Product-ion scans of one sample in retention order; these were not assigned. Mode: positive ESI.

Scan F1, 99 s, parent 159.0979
81.064 8
97.061 23
105.065 7
105.926 5
109.036 7
123.078 6
124.995 5
133.057 5
140.001 5
141.048 7
141.087 100
142.073 5
146.960 7
153.938 5

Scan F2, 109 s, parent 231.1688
105.030 47
132.096 37
149.056 45
160.989 45
167.069 55
168.049 67
168.074 80
179.000 51
185.058 55
188.087 47
193.072 45
197.081 33
209.982 43
213.110 39
215.131 49
231.166 100

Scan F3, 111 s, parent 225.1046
97.025 9
105.031 12
111.037 6
125.054 10
129.115 11
149.081 5
151.035 7
157.988 8
164.054 7
179.950 5
184.966 8
202.995 14
203.060 12
225.106 100

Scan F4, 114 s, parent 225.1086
93.060 6
95.041 9
95.079 8
123.075 9
135.113 7
146.039 9
149.054 12
151.035 5
161.099 6
167.105 9
183.130 12
207.099 5
225.109 100

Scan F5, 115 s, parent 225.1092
99.039 7
115.023 7
115.044 8
121.107 8
145.009 5
162.109 5
191.098 9
191.123 10
193.910 6
195.067 14
209.184 5
223.097 14
225.107 100

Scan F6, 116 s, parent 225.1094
105.064 5
143.101 4
151.013 6
160.987 4
164.079 6
166.028 4
167.049 3
173.132 5
177.121 3
177.955 3
180.111 6
182.955 3
186.960 3
191.116 3
200.055 5
207.109 4
215.023 3
218.956 4
225.109 100

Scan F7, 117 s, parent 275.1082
105.028 4
121.026 5
134.995 5
139.074 4
145.036 4
157.096 3
158.092 5
167.021 3
173.077 4
183.031 4
188.150 5
195.086 9
199.040 5
206.064 3
210.143 3
211.094 7
212.161 4
216.120 3
217.102 4
234.927 4
235.081 3
240.127 6
242.092 4
257.117 4
259.115 3
275.110 100

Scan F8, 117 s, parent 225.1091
105.030 7
111.072 4
129.990 4
146.976 3
165.053 3
167.064 3
189.124 4
191.082 6
197.071 5
206.070 6
207.090 4
209.081 6
209.145 3
225.108 100

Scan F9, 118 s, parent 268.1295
85.058 34
109.062 43
113.126 29
125.982 26
129.021 38
139.048 60
139.073 47
149.130 32
165.085 26
175.086 26
176.994 43
181.081 35
185.116 26
197.008 51
201.024 37
206.110 31
209.018 49
209.112 26
222.988 47
224.086 54
226.957 35
233.229 41
235.100 44
238.059 31
246.986 35
250.996 44
253.023 40
255.049 32
257.028 28
265.707 44
268.126 100

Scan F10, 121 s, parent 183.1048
81.062 14
90.942 14
97.060 29
99.036 23
110.100 15
119.013 15
119.080 14
123.044 19
123.075 34
125.057 100
127.045 15
128.041 17
133.023 17
136.071 14
137.092 46
141.953 57
147.080 17
151.033 30
155.105 41
159.965 62
160.962 19
164.967 12
165.086 100
167.103 14
177.957 14

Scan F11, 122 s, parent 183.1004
81.065 3
85.024 4
89.934 5
93.059 5
95.090 3
97.059 3
99.041 3
100.939 4
113.962 5
114.057 3
123.049 5
123.075 15
125.056 29
127.069 7
133.974 4
137.015 4
137.074 4
137.092 18
138.102 4
139.979 4
140.043 5
141.955 7
147.077 5
148.034 5
149.059 4
151.070 6
152.954 3
154.108 7
155.106 9
159.962 8
160.053 9
160.969 4
165.088 22
173.082 4
174.979 4
183.098 100

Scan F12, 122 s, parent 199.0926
84.077 5
97.058 6
114.976 7
125.093 5
139.032 5
139.066 8
140.036 6
153.088 5
155.070 5
155.105 7
158.963 7
163.062 7
165.085 7
166.092 8
176.014 7
176.977 5
181.085 16
183.096 11
184.107 6
184.998 7
186.071 5
189.042 6
199.093 100

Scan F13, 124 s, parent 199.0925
123.040 4
128.056 5
138.062 4
139.034 4
144.977 4
149.071 6
153.954 3
157.997 3
163.100 2
165.091 3
174.962 3
174.988 3
177.975 2
181.042 3
181.086 21
181.116 9
183.097 9
184.053 2
188.075 5
199.092 100

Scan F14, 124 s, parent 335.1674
149.056 1
335.167 100

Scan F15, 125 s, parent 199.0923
96.047 3
99.053 3
115.031 3
119.041 4
121.070 5
124.039 6
125.045 3
129.134 5
134.039 3
139.033 3
139.072 4
141.046 6
152.066 5
154.089 3
155.099 7
156.099 6
163.078 8
165.049 5
165.091 7
166.060 3
171.056 5
174.967 11
176.969 3
178.997 4
180.007 3
181.017 4
181.083 26
181.118 6
183.098 6
187.053 3
192.983 4
199.092 100

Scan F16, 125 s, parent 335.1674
335.167 100

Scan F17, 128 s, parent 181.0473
95.041 3
105.064 5
114.028 4
123.005 4
123.034 3
123.078 3
125.051 6
127.069 3
137.091 3
138.028 5
139.073 5
141.083 3
141.951 4
142.024 3
145.991 3
147.079 4
150.044 3
152.952 3
153.074 4
155.103 3
159.969 3
163.075 4
163.107 3
165.088 14
168.054 4
181.047 100

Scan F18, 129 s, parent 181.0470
81.061 6
95.038 6
95.085 6
99.944 5
113.056 6
123.077 8
137.025 6
138.024 7
141.091 5
141.955 7
155.104 5
163.003 6
163.109 10
165.090 12
168.050 7
170.956 13
177.957 4
181.047 100

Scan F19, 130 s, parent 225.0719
99.068 5
107.074 4
109.055 5
123.082 4
123.111 5
141.091 6
143.101 3
145.048 5
146.095 4
150.089 4
151.101 4
165.092 7
177.055 10
181.084 3
189.096 7
207.066 8
207.134 4
209.152 4
215.058 5
223.093 13
223.131 3
225.072 100

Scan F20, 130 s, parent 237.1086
109.068 7
144.094 7
151.035 9
155.001 4
158.050 7
174.084 9
175.154 5
186.074 9
191.069 6
196.066 5
197.002 5
213.052 5
213.920 6
215.053 9
219.112 5
219.137 5
220.126 10
220.862 5
221.125 10
230.986 8
231.929 5
235.081 5
237.107 100

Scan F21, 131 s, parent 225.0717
84.037 6
109.053 9
121.079 6
123.079 7
125.064 9
127.073 6
141.958 6
145.101 7
149.051 6
149.098 18
153.056 14
161.091 6
163.147 6
165.085 7
166.129 8
169.118 9
181.121 8
182.079 5
184.031 8
185.039 8
191.065 4
191.102 7
191.139 6
197.095 5
209.062 7
209.152 19
217.026 7
223.091 7
225.075 100

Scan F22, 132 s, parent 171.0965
93.063 4
109.060 6
111.074 16
124.036 6
129.097 4
130.004 5
132.001 4
137.092 5
140.039 10
142.053 9
146.990 5
148.013 6
149.012 6
151.042 7
153.091 18
153.155 6
160.057 6
168.049 7
171.097 100

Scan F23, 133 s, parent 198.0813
81.065 2
93.065 2
105.031 2
118.958 2
119.028 2
123.039 2
125.035 3
133.097 2
135.042 3
135.079 5
137.090 2
139.073 3
145.050 3
154.054 8
156.015 2
163.001 2
163.116 2
169.159 2
174.974 3
175.024 2
176.069 28
176.110 2
179.066 2
179.105 7
180.147 2
181.064 2
181.114 4
184.998 3
189.179 2
195.076 2
196.068 3
198.081 100

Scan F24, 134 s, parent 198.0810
95.043 3
99.037 3
125.052 10
137.059 5
145.054 3
151.035 62
151.067 4
152.044 5
153.087 3
154.056 4
167.069 3
176.069 12
179.025 3
179.069 23
179.096 3
180.076 5
188.071 3
198.081 100

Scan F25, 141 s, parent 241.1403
97.060 5
99.036 4
121.093 3
123.077 5
126.051 15
132.098 9
137.014 4
139.072 4
142.946 4
149.091 5
153.084 3
161.060 3
163.069 4
163.110 5
165.085 7
174.108 3
181.082 4
190.055 3
193.081 3
195.128 4
197.117 8
205.116 4
208.072 3
209.045 3
211.129 7
212.087 3
222.133 3
223.100 14
223.136 11
224.106 3
225.152 9
233.062 4
234.085 5
239.096 4
239.131 4
241.140 100

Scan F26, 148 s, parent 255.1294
95.047 5
97.057 5
111.076 7
133.096 4
149.055 6
151.069 4
153.086 5
158.964 5
165.125 4
169.093 6
169.121 7
177.124 6
183.003 5
195.098 100
196.104 11
198.153 5
202.241 9
203.090 4
207.050 7
209.124 8
212.115 5
217.072 8
221.119 8
231.870 6
236.137 7
237.140 4
245.116 4

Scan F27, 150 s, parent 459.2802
87.035 4
89.054 82
131.065 5
133.082 100
134.088 9
177.109 46
221.138 18
222.141 7
239.131 5
251.121 7
253.147 5
265.163 5
286.130 5
371.228 6
380.168 4
415.258 10
444.206 4
450.265 5
459.284 94

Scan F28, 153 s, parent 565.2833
181.047 10
221.039 2
249.120 2
250.111 2
251.123 2
267.154 6
271.126 2
277.073 2
281.135 2
321.126 5
323.100 2
323.143 4
325.168 2
337.101 13
338.108 3
343.099 2
365.081 5
366.086 3
563.137 38
565.283 100

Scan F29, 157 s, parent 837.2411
156.009 18
249.111 6
267.122 7
285.020 100
286.023 12
287.017 39
288.018 6

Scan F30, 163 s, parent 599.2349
181.048 100
182.051 10
199.058 11
205.085 11
235.097 4
257.135 6
265.103 5
285.130 22
286.133 4
325.094 6
337.103 26
337.164 5
338.103 5
339.177 5
343.101 28
344.107 7
401.161 6
441.157 5

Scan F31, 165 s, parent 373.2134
89.054 38
93.064 10
109.095 14
113.013 12
133.083 55
134.103 11
135.111 13
137.094 15
144.073 40
151.155 10
166.087 17
167.094 14
168.068 10
177.048 12
177.111 32
188.103 16
191.142 32
193.159 23
196.061 16
200.125 12
209.153 24
211.170 100
222.142 14
225.116 12
241.074 11
243.149 11
247.068 10
255.182 10
283.091 10
318.210 10
328.079 14
335.182 10
340.208 11
356.224 16
358.010 11
371.154 13

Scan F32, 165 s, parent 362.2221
80.046 23
89.053 100
102.062 29
105.022 10
107.048 11
111.074 17
119.078 11
123.040 14
123.102 13
124.076 55
131.067 12
133.085 45
134.080 11
146.088 22
155.095 35
163.076 27
165.068 12
165.088 23
165.118 12
167.112 13
177.110 15
187.072 10
202.021 11
225.113 10
235.135 14
256.141 14
259.079 10
281.126 12
283.921 16
287.197 10
297.180 10
300.068 13
305.133 12
309.215 19
324.169 11
360.198 25

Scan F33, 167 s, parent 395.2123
89.055 23
133.081 34
144.071 8
146.090 8
147.112 9
149.093 6
165.087 5
166.086 15
177.111 12
188.102 9
194.083 6
195.101 6
195.118 6
209.107 6
210.111 8
211.093 100
217.068 5
221.155 7
227.059 9
229.090 7
239.146 8
241.058 5
245.071 7
249.105 5
254.146 9
263.074 9
267.079 5
299.120 7
299.164 5
313.195 6
337.155 6
379.217 7
381.184 7
393.145 8
393.190 51
393.247 9

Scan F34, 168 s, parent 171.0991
79.048 6
81.063 12
83.079 36
97.096 100
101.092 5
107.081 36
111.076 5
125.092 79
126.094 7
135.075 8
153.085 13
171.101 13

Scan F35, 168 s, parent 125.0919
81.061 12
83.042 5
95.080 6
97.098 10
107.066 5
125.094 100

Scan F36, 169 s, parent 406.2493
80.048 18
87.037 12
89.053 34
95.084 10
102.058 11
124.079 34
133.083 90
134.086 8
146.089 17
155.098 55
159.118 8
161.091 10
164.077 12
164.110 11
168.105 10
174.090 8
177.111 100
179.061 9
184.066 8
198.782 8
199.124 36
221.077 14
221.138 19
235.087 9
241.117 8
245.067 8
257.977 8
267.097 13
267.155 8
278.119 10
303.134 8
332.251 8
335.176 8
367.119 8
374.185 8
391.209 8

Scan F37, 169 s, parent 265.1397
85.060 1
107.040 1
109.060 1
123.077 1
125.093 1
139.048 1
139.076 1
151.073 1
155.101 1
166.088 1
167.102 1
169.095 1
173.092 1
176.091 1
177.123 1
180.099 1
189.126 1
191.097 1
192.062 1
193.105 1
194.088 1
201.092 2
202.085 1
205.119 1
206.066 1
207.099 2
207.137 2
209.115 6
211.152 1
231.135 1
241.066 1
245.079 1
249.111 2
249.148 7
263.125 1
265.140 100

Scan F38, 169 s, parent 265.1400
84.085 1
94.956 1
97.058 1
99.038 1
125.058 1
125.093 1
129.053 1
137.053 1
145.099 1
155.103 1
161.114 1
165.085 1
167.107 1
179.083 1
179.110 1
185.116 1
189.090 1
189.123 1
191.105 1
194.086 1
200.069 1
207.105 1
207.135 2
209.115 13
210.112 1
211.115 1
213.122 1
219.129 1
220.089 1
231.139 1
246.181 1
247.131 1
248.149 1
249.148 6
250.147 1
265.140 100

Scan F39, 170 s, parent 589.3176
81.027 3
89.055 16
133.082 22
177.107 9
181.043 3
197.109 3
199.091 3
206.111 3
239.149 6
243.121 3
261.131 5
265.143 4
267.155 5
275.126 4
283.178 3
287.145 3
291.120 4
292.125 3
305.111 3
305.145 10
306.146 3
307.152 39
308.156 3
309.162 4
323.141 3
331.180 3
337.102 4
338.196 4
351.182 4
415.256 4
578.317 5
578.828 4
586.307 17
586.804 11
587.299 6
589.313 100

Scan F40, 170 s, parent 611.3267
89.053 12
133.082 9
157.079 2
177.109 6
243.129 2
265.143 2
267.158 2
287.136 2
295.149 2
297.158 2
305.158 2
308.159 3
309.170 2
325.198 4
331.175 2
337.105 5
365.142 4
367.170 2
371.169 2
371.211 2
393.207 2
415.194 2
419.225 2
437.247 2
449.222 2
481.263 3
547.276 2
586.320 2
593.330 2
600.328 9
600.841 5
608.318 25
608.822 13
609.259 3
609.321 11
611.325 100

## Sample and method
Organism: Homo sapiens
Acquired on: maXis
Material: skin
Clinical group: healthy
Study: DrugMetabolism
Tags: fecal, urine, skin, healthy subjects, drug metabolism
